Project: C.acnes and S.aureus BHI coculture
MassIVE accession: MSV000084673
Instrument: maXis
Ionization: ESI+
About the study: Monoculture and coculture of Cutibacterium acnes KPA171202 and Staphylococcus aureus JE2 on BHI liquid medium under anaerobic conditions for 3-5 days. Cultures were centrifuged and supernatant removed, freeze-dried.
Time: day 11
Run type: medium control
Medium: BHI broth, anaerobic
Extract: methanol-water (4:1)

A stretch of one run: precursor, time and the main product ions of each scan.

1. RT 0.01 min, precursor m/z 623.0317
strong (>30%): 477.989 540.006 558.018 623.031
medium (5-30%): 289.946 331.954 351.961 393.971 413.977 415.973 455.988 457.983 475.994 541.009

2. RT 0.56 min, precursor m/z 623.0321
strong (>30%): 477.989 540.006 558.017 623.032
medium (5-30%): 289.943 331.953 351.960 393.970 413.977 415.972 455.987 457.984 475.994 541.010

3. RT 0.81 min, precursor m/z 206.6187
strong (>30%): 110.071
medium (5-30%): 129.103 130.045 148.052 156.076 176.081 176.118 183.003
weak (<5%): 148.092 175.098 179.969 194.093 204.077

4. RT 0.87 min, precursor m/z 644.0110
strong (>30%): 191.077 219.082 644.015
medium (5-30%): 177.062 200.041 207.050 226.950 235.054 242.925 248.100 327.053 359.163 427.152
weak (<5%): 158.964

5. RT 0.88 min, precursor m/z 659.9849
strong (>30%): 191.076 219.083 226.951
medium (5-30%): 158.964 192.078 200.042 207.050 235.058 242.925 327.051 359.167 387.170 427.148 455.164

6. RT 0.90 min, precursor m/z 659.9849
strong (>30%): 191.076 219.082 226.951
medium (5-30%): 158.961 192.079 200.043 207.050 235.057 242.924 259.066 327.048 355.055 359.162 387.168

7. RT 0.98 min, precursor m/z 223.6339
strong (>30%): 129.102
medium (5-30%): 110.070 112.075 130.104 155.080 159.077 168.101 175.115 177.100 195.111 201.087 205.098 213.122 222.122

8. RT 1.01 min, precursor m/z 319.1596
strong (>30%): 120.065 139.087 155.082 166.050 183.075 185.093 189.087 212.103 213.085 214.092 228.109 229.118 230.114 231.097

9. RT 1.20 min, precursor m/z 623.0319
strong (>30%): 477.989 540.006 558.016 623.031
medium (5-30%): 289.942 331.954 351.961 393.970 413.977 415.972 455.988 457.984 475.993 541.009

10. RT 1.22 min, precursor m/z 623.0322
strong (>30%): 477.989 540.006 558.018 623.031
medium (5-30%): 331.953 351.961 393.970 413.976 415.972 455.986 457.983 475.993 478.991 541.009

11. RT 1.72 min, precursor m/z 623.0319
strong (>30%): 477.989 540.006 558.016 623.032
medium (5-30%): 289.943 331.953 351.960 393.970 413.977 415.971 455.988 457.983 475.994 541.010

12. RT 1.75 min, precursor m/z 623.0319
strong (>30%): 477.990 540.007 558.018 623.033
medium (5-30%): 289.944 331.954 351.960 393.970 413.979 415.973 455.986 457.983 475.995 541.009

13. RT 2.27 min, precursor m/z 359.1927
strong (>30%): 189.086
medium (5-30%): 129.104 143.116 183.150 211.104 257.995 260.150
weak (<5%): 115.085 147.077 259.004

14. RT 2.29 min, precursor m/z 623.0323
strong (>30%): 477.990 540.005 623.031
medium (5-30%): 289.943 331.953 351.958 393.969 413.976 415.971 455.988 475.992 541.009 558.015
weak (<5%): 353.954

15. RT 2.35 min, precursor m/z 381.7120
strong (>30%): 136.075 215.138
medium (5-30%): 119.048 129.067 129.102 146.098 147.043 181.098 222.121 239.115 239.151 240.134 297.143 343.232

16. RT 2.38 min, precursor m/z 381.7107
strong (>30%): 129.101 136.075 215.140
medium (5-30%): 119.047 137.077 147.044 181.096 211.118 239.114 239.149 240.135 297.147 343.238 367.210

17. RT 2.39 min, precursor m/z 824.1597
strong (>30%): 622.029
medium (5-30%): 203.138 623.032

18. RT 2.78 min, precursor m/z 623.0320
strong (>30%): 477.989 540.005 558.016 623.031
medium (5-30%): 289.943 331.954 351.962 393.970 413.978 415.972 455.987 457.979 475.992 541.007

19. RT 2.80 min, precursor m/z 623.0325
strong (>30%): 477.990 540.005 558.015 623.031
medium (5-30%): 289.944 331.953 351.961 393.971 413.976 415.971 455.988 457.982 475.995 541.006

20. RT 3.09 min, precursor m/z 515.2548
strong (>30%): 129.101 302.134
medium (5-30%): 110.069 130.107 155.079 181.090 186.122 241.079 270.108 284.124 303.142 313.151 408.225 426.237

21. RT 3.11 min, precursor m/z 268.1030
strong (>30%): 98.060 183.150 211.143
medium (5-30%): 110.068 118.045 141.104 157.110 166.121 182.082 197.059 212.152 222.095 223.100 224.096

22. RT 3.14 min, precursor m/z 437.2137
strong (>30%): 110.072 156.076
medium (5-30%): 111.075 129.101 147.075 152.086 157.077 158.113 180.077 199.109 269.163 391.214
weak (<5%): 113.068 260.160

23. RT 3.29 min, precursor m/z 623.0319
strong (>30%): 477.989 540.006 558.016 623.031
medium (5-30%): 289.943 331.954 351.958 393.969 413.977 415.971 455.989 457.982 475.993 541.009

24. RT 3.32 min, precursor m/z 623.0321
strong (>30%): 477.989 540.006 558.016 623.032
medium (5-30%): 289.942 331.953 351.961 393.970 413.976 415.972 455.988 457.983 475.994 541.010

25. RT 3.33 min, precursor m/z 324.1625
strong (>30%): 272.135
medium (5-30%): 183.147 200.150 210.090 213.086 229.154 255.108 271.151 273.137
weak (<5%): 254.123

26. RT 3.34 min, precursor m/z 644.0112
strong (>30%): 583.318
medium (5-30%): 129.100 157.107 227.116 229.158 231.128 244.135 244.165 255.107 272.140 310.152 470.236 566.296 644.008

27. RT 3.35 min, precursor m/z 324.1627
strong (>30%): 272.136
medium (5-30%): 183.148 200.151 213.087 229.154 255.110 273.138
weak (<5%): 178.089 210.088 271.152

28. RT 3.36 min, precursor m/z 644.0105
strong (>30%): 583.317
medium (5-30%): 227.116 229.155 244.141 255.110 272.134 310.154 329.199 355.175 470.237 566.294 584.315 644.010
weak (<5%): 556.298

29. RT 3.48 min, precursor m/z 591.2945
strong (>30%): 223.156 332.145
medium (5-30%): 110.070 157.097 178.133 185.092 235.092 251.149 314.136 333.148 361.199 379.209 424.718 591.294

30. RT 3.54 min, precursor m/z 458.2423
strong (>30%): 203.102
medium (5-30%): 129.101 204.104 230.114 239.149 240.135 242.149 244.129 373.172 444.243
weak (<5%): 131.118 185.091 245.075 258.146

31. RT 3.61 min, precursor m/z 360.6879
strong (>30%): 110.070 116.069 129.101 176.117
medium (5-30%): 156.076 166.060 181.059 223.154 226.117 235.118 251.149 289.157 337.149 355.160

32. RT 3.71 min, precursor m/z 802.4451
strong (>30%): 244.128 504.245 802.447
medium (5-30%): 245.132 261.122 299.206 407.192 505.247 559.325 560.325
weak (<5%): 233.127 531.327

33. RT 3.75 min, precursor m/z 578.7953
strong (>30%): 217.118
medium (5-30%): 187.106 215.139 218.121 226.120 247.128 312.157 330.164 331.165 354.175 429.225 469.205 576.286 578.795

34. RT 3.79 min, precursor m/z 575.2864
strong (>30%): 217.129 226.117 245.128 330.163 330.201 331.159 428.213 575.281
medium (5-30%): 110.072 129.101 199.105 311.170 314.166 429.220

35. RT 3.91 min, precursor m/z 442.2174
strong (>30%): 110.070 116.069 129.100 140.069 203.101 217.081 227.065 235.118 245.076 253.128
medium (5-30%): 102.054 181.059 185.091 199.070

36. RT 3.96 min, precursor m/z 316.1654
strong (>30%): 272.134
medium (5-30%): 183.123 200.150 213.086 227.113 229.154 255.108 273.138
weak (<5%): 112.087

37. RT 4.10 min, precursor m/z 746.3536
strong (>30%): 217.133 244.165 682.356 746.356
medium (5-30%): 218.136 226.154 245.128 245.168 259.074 292.129 356.127 475.201 488.286 683.359

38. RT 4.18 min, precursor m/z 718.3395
strong (>30%): 428.214 718.340
medium (5-30%): 110.071 116.071 235.119 244.128 245.077 253.129 331.163 392.163 457.157 586.199 661.308 716.358

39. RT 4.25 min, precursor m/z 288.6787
strong (>30%): 110.071 116.070 178.133 223.155 251.150
medium (5-30%): 111.074 138.066 206.128 224.158 252.152
weak (<5%): 179.137 183.148

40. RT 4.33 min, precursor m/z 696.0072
strong (>30%): 331.160 428.214
medium (5-30%): 120.080 195.112 212.137 226.117 278.151 323.172 388.167 395.226 429.216 493.238 526.269 690.347

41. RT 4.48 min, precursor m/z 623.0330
strong (>30%): 477.988 540.004 558.014 623.030
medium (5-30%): 331.952 351.959 393.970 413.975 415.971 455.986 457.981 475.992 541.009
weak (<5%): 289.943

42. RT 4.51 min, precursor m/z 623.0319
strong (>30%): 477.989 540.006 558.016 623.032
medium (5-30%): 289.944 331.954 351.960 393.970 413.977 415.973 455.988 457.983 475.994 541.008

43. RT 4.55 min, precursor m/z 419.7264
strong (>30%): 155.081 183.149 230.113 337.223
medium (5-30%): 120.081 213.086 217.133 231.113 240.170 245.128 252.134 338.225 365.220 399.202

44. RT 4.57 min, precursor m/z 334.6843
strong (>30%): 201.123 212.102 229.154
medium (5-30%): 141.101 156.101 167.081 183.148 184.106 195.076 202.126 213.105 230.157 239.140 309.145

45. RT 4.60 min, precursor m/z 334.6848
strong (>30%): 201.122 212.102 229.154
medium (5-30%): 125.069 141.103 156.101 167.081 183.149 184.106 195.074 202.127 229.118 230.155 309.147

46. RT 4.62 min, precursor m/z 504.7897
strong (>30%): 229.154 230.113
medium (5-30%): 136.075 169.132 197.128 213.086 215.138 226.118 230.158 249.159 325.186 339.202 468.246
weak (<5%): 231.115

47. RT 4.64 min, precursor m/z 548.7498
strong (>30%): 229.154
medium (5-30%): 183.147 215.139 226.083 230.157 240.098 241.082 243.108 258.110 272.160 369.140 466.155 483.183 500.209

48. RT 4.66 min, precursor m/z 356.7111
strong (>30%): 199.181 223.118 229.154 240.145
medium (5-30%): 141.101 153.103 180.076 181.096 183.124 195.124 212.149 217.133 300.170 337.201

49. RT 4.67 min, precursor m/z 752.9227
strong (>30%): 215.139 453.245 489.234 653.360 751.365
medium (5-30%): 263.140 316.187 326.172 340.161 490.237 635.349 636.343 638.350 654.364

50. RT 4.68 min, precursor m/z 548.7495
strong (>30%): 215.138 229.155
medium (5-30%): 155.082 183.150 201.124 213.087 226.123 230.159 240.100 241.082 244.129 258.110 369.138 547.248

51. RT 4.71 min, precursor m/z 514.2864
strong (>30%): 229.155
medium (5-30%): 159.076 183.150 187.072 230.157

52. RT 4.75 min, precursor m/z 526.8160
strong (>30%): 229.154
medium (5-30%): 155.081 230.158 244.129
weak (<5%): 183.149 245.131 376.220 441.764

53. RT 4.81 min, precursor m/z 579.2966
strong (>30%): 229.154
medium (5-30%): 147.077 155.084 167.081 171.148 183.148 185.166 189.123 207.110 212.103 230.156 309.145 325.184 534.216

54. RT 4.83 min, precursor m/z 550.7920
strong (>30%): 230.113 337.223
medium (5-30%): 136.075 155.081 183.149 213.087 217.133 231.116 235.143 245.128 252.134 263.138 338.226 365.218

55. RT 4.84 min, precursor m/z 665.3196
strong (>30%): 229.154
medium (5-30%): 183.146 185.095 212.101 230.113 230.157 244.093 244.129 245.115 326.205 440.253 441.254 534.213 622.028

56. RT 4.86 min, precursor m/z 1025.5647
strong (>30%): 583.324 781.459 827.429 828.431 1025.563
medium (5-30%): 245.115 342.181 373.172 455.265 584.327 653.402 782.463 829.434
weak (<5%): 783.466

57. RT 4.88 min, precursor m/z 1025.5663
strong (>30%): 583.322 781.458 827.427 828.430 1025.564
medium (5-30%): 245.113 342.180 373.170 455.264 584.325 653.400 682.391 782.461 829.432

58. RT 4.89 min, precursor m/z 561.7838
strong (>30%): 136.075 217.132 229.155 230.112 235.144 245.115
medium (5-30%): 120.080 171.147 183.148 236.145 244.128 263.137 337.225 365.215

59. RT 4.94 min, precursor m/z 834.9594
strong (>30%): 136.074 229.154 292.128 421.170 834.957
medium (5-30%): 169.134 181.097 197.126 230.114 244.126 258.108 310.211 422.174 730.373

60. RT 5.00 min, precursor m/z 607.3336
strong (>30%): 230.113
medium (5-30%): 136.075 183.149 185.164 213.086 213.159 217.133 231.116 245.128 252.133 337.223 338.225 365.217 594.325
